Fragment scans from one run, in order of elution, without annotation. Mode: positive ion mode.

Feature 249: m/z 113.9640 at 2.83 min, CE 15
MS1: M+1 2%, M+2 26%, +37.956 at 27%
+++ [above 50% of base peak]: 100.3860

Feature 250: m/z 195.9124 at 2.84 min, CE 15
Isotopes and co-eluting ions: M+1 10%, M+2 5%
+++ [above 50% of base peak]: 72.9379 96.9591 134.8920 156.8937 180.9342 | ++ [15-50%]: 113.9628 114.9468 138.9465 141.0040 143.0376

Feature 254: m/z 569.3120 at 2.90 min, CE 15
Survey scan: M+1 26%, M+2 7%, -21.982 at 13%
+++ [above 50% of base peak]: 569.3121 | + [below 15%]: 86.0973 246.8872 385.2798 413.9705 491.4536 496.3280

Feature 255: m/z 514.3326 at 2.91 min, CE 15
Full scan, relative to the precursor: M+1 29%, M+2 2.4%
+++ [above 50% of base peak]: 514.3326 | ++ [15-50%]: 175.1198 | + [below 15%]: 70.0663 86.0964 114.8438 156.1113 156.1150 169.1322 177.0935 183.1449 189.7918 201.9974 232.1366 240.1218 271.1747 272.2628 282.9571 286.9418 288.2005 314.1965 316.2821 323.1029 325.1648 331.0246 339.2051 384.2570 394.7625 400.0400 407.1921 434.1578 445.1744 453.0087 469.4868 480.9416 484.0166 506.6517

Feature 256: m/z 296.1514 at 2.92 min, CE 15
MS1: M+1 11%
+++ [above 50% of base peak]: 144.8674 171.1199 172.1209 198.9792 210.0806 225.8660 235.8391 | ++ [15-50%]: 118.9357 123.9972 131.0511 131.0837 133.1006 138.9966 139.8860 142.0813 145.1020 157.0429 158.9798 168.0699 168.9158 168.9508 171.8609 173.8633 173.8932 178.0984 188.1471 192.9157 197.8225 210.8736 216.9470 217.1338 219.8245 223.1260 228.8943 230.8977 232.8995

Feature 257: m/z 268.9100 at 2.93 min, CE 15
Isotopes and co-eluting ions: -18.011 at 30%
+++ [above 50% of base peak]: 114.0654 132.9060 143.0911 166.0350 182.9375 210.8771 210.8836 215.1433 230.9568 | ++ [15-50%]: 98.9732 115.9803 116.9841 118.9209 119.0662 125.0175 140.0370 145.9033 148.9178 148.9355 155.8599 156.8897 157.8901 159.0882 159.8766 190.9878 194.0989 196.0804 197.1347 212.8653 212.8843 221.1293 227.1735 228.8903 234.8864 248.8238 264.8134

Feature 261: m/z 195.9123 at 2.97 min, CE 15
+++ [above 50% of base peak]: 72.9392 107.1328 112.9550 130.9524 138.9657 150.9113 172.9804 173.0747 | ++ [15-50%]: 73.0307 96.9625 114.9491 132.9459 153.9930 156.0410 162.9253 166.0365

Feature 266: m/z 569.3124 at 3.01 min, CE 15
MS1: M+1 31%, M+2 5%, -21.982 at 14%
+++ [above 50% of base peak]: 569.3119 | + [below 15%]: 104.0386 112.0194 157.1887 157.8889 164.9540 198.9985 206.0840 209.1414 214.2451 236.2635 278.7714 280.0528 285.7918 299.3206 321.9629 327.3397 330.7868 346.1883 401.9932 426.9869 428.3431 443.7890 447.9260 452.7042 462.2032 471.9793 474.0949 488.8276 489.9792 499.5650 510.1171 537.6117 539.9315 541.8885 549.1358

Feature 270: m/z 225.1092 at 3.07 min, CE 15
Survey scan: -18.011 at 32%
+++ [above 50% of base peak]: 132.9044 149.9063 | ++ [15-50%]: 72.9383 90.0446 114.9458 117.0592 120.9539 128.0469 128.0636 130.0651 132.0452 133.9037 134.0960 145.0546 148.0789 153.9089 158.0752 159.0177 179.0370 190.9368 192.0859 195.0756 199.8566 200.0672 | + [below 15%]: 105.9700 116.0480 167.9156

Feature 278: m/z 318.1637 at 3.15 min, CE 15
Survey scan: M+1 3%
+++ [above 50% of base peak]: 68.9116 83.0576 97.8663 102.0904 118.9257 127.8408 128.8785 133.8991 135.8888 136.9358 144.0981 145.0546 161.0904 164.7997 172.0002 182.1580 204.8419 212.9503 216.1206 217.7722 222.8264 226.9837 228.8292 229.8951 233.9494 255.0229 260.1028 276.8912 305.2027 | ++ [15-50%]: 150.0177 175.1325 197.0967 216.0370 244.2183 261.7796 308.8572

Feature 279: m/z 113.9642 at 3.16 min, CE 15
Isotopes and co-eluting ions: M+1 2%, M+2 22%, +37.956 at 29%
+++ [above 50% of base peak]: 58.5000 64.3891 72.9384 82.1959 | ++ [15-50%]: 59.0029

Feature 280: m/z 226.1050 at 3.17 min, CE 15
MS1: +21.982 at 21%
+++ [above 50% of base peak]: 132.9042 | ++ [15-50%]: 146.9239 148.9125 149.9064 149.9112 150.9070 167.9175 | + [below 15%]: 78.9858 97.0099 117.0715 127.0539 133.1057 145.0124 150.9138 151.9112 179.0378 180.9295 189.0267 190.9093 190.9372 193.0866 203.0734 205.8641 206.8669 214.8297

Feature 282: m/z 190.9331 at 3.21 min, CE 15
+++ [above 50% of base peak]: 107.0519 135.0444 136.0471 | ++ [15-50%]: 71.9290 94.9587 97.9680 105.0265 127.1500 129.9002 130.9076 150.9204 153.9068 173.0688

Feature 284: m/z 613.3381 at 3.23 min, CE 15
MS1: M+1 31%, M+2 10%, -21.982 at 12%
+++ [above 50% of base peak]: 613.3383 | + [below 15%]: 57.0597 81.0455 83.8684 110.8405 140.0213 142.0185 164.9288 196.1064 204.1851 220.0759 231.0448 242.2754 270.2166 297.0981 303.9649 305.0546 343.8569 347.8470 384.7166 389.2570 404.1570 412.2218 468.8012 473.3386 475.4517

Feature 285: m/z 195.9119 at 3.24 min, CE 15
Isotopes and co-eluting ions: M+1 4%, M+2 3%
+++ [above 50% of base peak]: 69.9954 72.9378 108.8453 113.9634 113.9853 116.9613 174.9882 | ++ [15-50%]: 89.0385 107.0478 108.0424 128.0635 138.9657 166.1872 181.0565

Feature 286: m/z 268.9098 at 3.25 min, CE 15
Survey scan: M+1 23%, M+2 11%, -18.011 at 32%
+++ [above 50% of base peak]: 71.9298 83.9749 131.0741 166.9304 168.9983 169.0981 171.8564 180.9233 186.0782 186.9000 188.0328 192.8710 213.1077 257.1292 266.8994 | ++ [15-50%]: 114.9190 132.9016 143.0695 155.8592 157.0988 165.1113 165.8084 169.0763 185.1096 185.8848 188.0812 199.1442 205.8704 215.7871 217.9418 220.0293 232.8519 250.3114 254.2084 257.0434

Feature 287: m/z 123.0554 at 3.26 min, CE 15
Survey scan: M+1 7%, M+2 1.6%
+++ [above 50% of base peak]: 81.0852

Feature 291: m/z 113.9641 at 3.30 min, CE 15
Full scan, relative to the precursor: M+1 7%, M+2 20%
+++ [above 50% of base peak]: 73.1150 | ++ [15-50%]: 105.7822

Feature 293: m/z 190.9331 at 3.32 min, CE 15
+++ [above 50% of base peak]: 107.0470 118.0643 156.9239 176.1032 | ++ [15-50%]: 66.9353 107.1227 111.9703 118.0454 120.0812 132.0840 132.9070 134.0593 134.8994 135.0436 147.0687 150.9162

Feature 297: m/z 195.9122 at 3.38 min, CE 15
+++ [above 50% of base peak]: 128.0571 135.0436 181.1455 187.0979 | ++ [15-50%]: 109.9449 120.9396 132.9032 138.9503 167.0887 173.0764

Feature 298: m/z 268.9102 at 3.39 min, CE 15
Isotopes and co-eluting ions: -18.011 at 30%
+++ [above 50% of base peak]: 124.9936 156.8895 157.8886 210.8799 212.1263 | ++ [15-50%]: 58.9701 68.0504 68.9650 87.9724 101.9623 107.0618 111.9963 125.9846 129.0116 132.0116 132.9044 136.0416 137.0470 144.8678 150.9169 152.9967 155.8619 164.1075 169.0294 177.0033 182.9318 182.9376 186.8336 187.0180 192.0100 192.8713 193.1210 195.0712 207.0796 212.8719 251.1836

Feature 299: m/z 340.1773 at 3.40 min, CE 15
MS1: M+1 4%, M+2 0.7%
+++ [above 50% of base peak]: 115.0279 168.0684 283.1137 301.0786 305.2363 311.0675 340.1752 | ++ [15-50%]: 136.0183 139.0741 141.0719 215.0105 226.7514 233.8759 242.8431 248.8488 254.0965 258.8618 263.8294 281.8628 302.9106 325.9556

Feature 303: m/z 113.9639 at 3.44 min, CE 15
+++ [above 50% of base peak]: 88.1095 93.7823

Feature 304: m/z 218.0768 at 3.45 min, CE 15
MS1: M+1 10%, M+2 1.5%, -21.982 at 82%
+++ [above 50% of base peak]: 105.0690 106.0678 115.0526 116.0636 124.9173 128.0631 134.9426 138.9636 139.9802 215.0454 | ++ [15-50%]: 94.9004 99.9029 111.0426 118.9164 128.9110 131.9195 140.0009 143.0781 147.0529 159.1011 204.0993

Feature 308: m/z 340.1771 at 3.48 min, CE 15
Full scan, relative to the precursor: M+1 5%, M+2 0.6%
+++ [above 50% of base peak]: 63.0501 86.9527 91.9062 108.1141 111.8853 112.9233 119.0503 148.8819 152.9076 171.0320 172.0634 179.1863 189.8509 199.8239 211.8858 212.1223 218.8267 232.9408 237.7453 237.8840 238.7851 257.2840 280.9557 282.8090 288.1999 304.6855 329.1205 340.1777 | ++ [15-50%]: 140.0616 188.8929 210.0750 210.9068 216.8513 237.2030 280.7451 324.2792

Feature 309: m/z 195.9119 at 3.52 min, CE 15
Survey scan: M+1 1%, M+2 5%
+++ [above 50% of base peak]: 89.9430 102.8580 108.0523 113.9616 138.9632 151.0108 159.0569 | ++ [15-50%]: 114.9768 115.9595 128.9803 152.0644 156.9715 157.1015 182.1403

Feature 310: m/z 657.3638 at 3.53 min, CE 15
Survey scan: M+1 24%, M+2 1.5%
+++ [above 50% of base peak]: 657.3642 | + [below 15%]: 78.8783 120.0836 173.0941 176.8496 191.9163 278.9825 323.8481 332.9114 341.2202 343.1972 359.1676 366.2126 387.1043 388.2021 407.2064 463.2505 478.4543 498.3222 508.2861 512.5673 520.7636 523.6124 528.8998 542.2315 557.2176 558.9045 564.7507 568.7270 577.7178 601.9169 610.2370 619.9991 638.1055 639.3864 653.5892

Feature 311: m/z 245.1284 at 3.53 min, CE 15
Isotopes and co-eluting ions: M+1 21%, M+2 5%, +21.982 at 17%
+++ [above 50% of base peak]: 133.9117 147.9109 | ++ [15-50%]: 67.9831 93.0588 95.0481 115.0561 120.9530 130.9109 132.9066 133.9251 147.0557 150.9182 155.8593 187.9075 190.9274 191.0844 202.0743 204.9246 206.9379 222.9351 | + [below 15%]: 72.9364 81.9510 110.9740 119.0854 128.9592 149.9835 156.0939 167.9188 176.0022 177.0032 188.9400

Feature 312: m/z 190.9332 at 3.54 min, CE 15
+++ [above 50% of base peak]: 110.9738 130.9555 149.0722 180.0933 | ++ [15-50%]: 79.0548 113.9628 134.0454 148.9920 150.9159 152.9023 180.0317

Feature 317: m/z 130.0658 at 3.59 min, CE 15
+++ [above 50% of base peak]: 90.0492 96.0934 100.9552 103.0541 130.0636 | ++ [15-50%]: 115.9625

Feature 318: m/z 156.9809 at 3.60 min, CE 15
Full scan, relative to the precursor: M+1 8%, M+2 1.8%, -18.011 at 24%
+++ [above 50% of base peak]: 74.9349 78.0331 94.0621 102.0351 111.1030 | ++ [15-50%]: 72.9380

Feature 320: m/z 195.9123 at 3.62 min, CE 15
+++ [above 50% of base peak]: 94.1101 131.0608 138.9629 180.0376 182.9664 | ++ [15-50%]: 53.0045 65.9208 68.9523 72.0644 72.9374 79.0537 94.9673 95.9489 98.0698 101.8674 113.8403 113.9616 116.9261 121.1237 127.0896 130.1685 132.0689 132.0990 133.0755 138.8921 140.9592 145.9464 147.0554 149.0649 149.1580 150.9772 151.1155 163.8752 169.9412 176.8990 183.0768

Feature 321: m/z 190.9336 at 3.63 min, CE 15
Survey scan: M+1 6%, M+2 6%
+++ [above 50% of base peak]: 96.9100 102.0016 131.0573 135.0471 174.1016 | ++ [15-50%]: 68.9450 72.9372 73.9560 77.0371 103.0538 107.0505 110.9621 119.0711 119.0883 148.8700 150.9142 150.9517 151.8382 151.8934 159.0679

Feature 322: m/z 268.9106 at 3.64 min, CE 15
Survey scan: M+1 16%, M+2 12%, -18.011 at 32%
+++ [above 50% of base peak]: 55.9345 57.0829 74.0954 129.1268 134.9736 137.8935 144.0901 151.9161 158.8965 165.0664 167.0843 169.1027 172.8584 181.0566 190.8491 192.8681 205.8924 211.8839 212.8749 215.8372 226.9259 227.0872 227.1103 228.9646 241.0422 250.9324 | ++ [15-50%]: 84.9586 127.0319 139.8621 150.0587 150.9114 191.7758 212.8673 226.9095 241.1033 248.8282

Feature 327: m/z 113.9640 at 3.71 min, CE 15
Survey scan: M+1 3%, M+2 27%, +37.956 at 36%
+++ [above 50% of base peak]: 86.4661

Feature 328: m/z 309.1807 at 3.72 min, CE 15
+++ [above 50% of base peak]: 209.8736 | ++ [15-50%]: 210.8815 227.8833 250.8998 | + [below 15%]: 99.0428 120.0593 123.1155 147.0907 159.0629 171.8583 192.8711 193.8703 202.1072 210.8701 211.8718 216.1236 228.8834 245.8974 251.9000 252.8937 268.9104

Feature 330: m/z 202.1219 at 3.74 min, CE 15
+++ [above 50% of base peak]: 164.0406 | + [below 15%]: 77.0381 92.0497 103.0436 104.0515 107.0697 116.9330 118.0628 119.0592 131.0574 133.1024 137.0301 145.0521 145.0994 154.0732 160.9897 162.0135 163.0290 163.0334 164.9083 165.0466 165.0535 194.9102 196.9077

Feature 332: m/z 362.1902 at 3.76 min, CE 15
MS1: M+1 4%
+++ [above 50% of base peak]: 84.8701 84.8971 104.8648 184.0782 184.1482 201.7735 203.9341 226.9478 229.8554 249.0912 258.8197 263.7129 274.0306 296.1438 297.7708 327.9770 338.7187 | ++ [15-50%]: 112.9923 206.8658 207.9594 224.0380 225.0893 240.8709 261.3185 262.8198 263.2617 269.0169 278.1144 279.2432 283.0590 287.3009 305.9178 318.3789 333.8028 336.9710 362.1905

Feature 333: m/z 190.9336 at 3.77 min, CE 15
+++ [above 50% of base peak]: 121.0276 132.9048 135.0474 149.9545 188.1474 | ++ [15-50%]: 107.0504 113.9625 125.9772 133.0998 134.8898 134.8959 134.9021 150.9114 170.9642 175.0886 189.2202

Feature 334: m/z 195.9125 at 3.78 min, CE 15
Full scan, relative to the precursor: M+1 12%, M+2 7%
+++ [above 50% of base peak]: 71.9292 72.9382 111.0454 127.8992 136.0490 138.9542 151.0572 182.8017 | ++ [15-50%]: 97.9692 98.9521 122.9485 132.9054 136.9302 183.1022

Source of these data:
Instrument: Waters SYNAPT G2-S
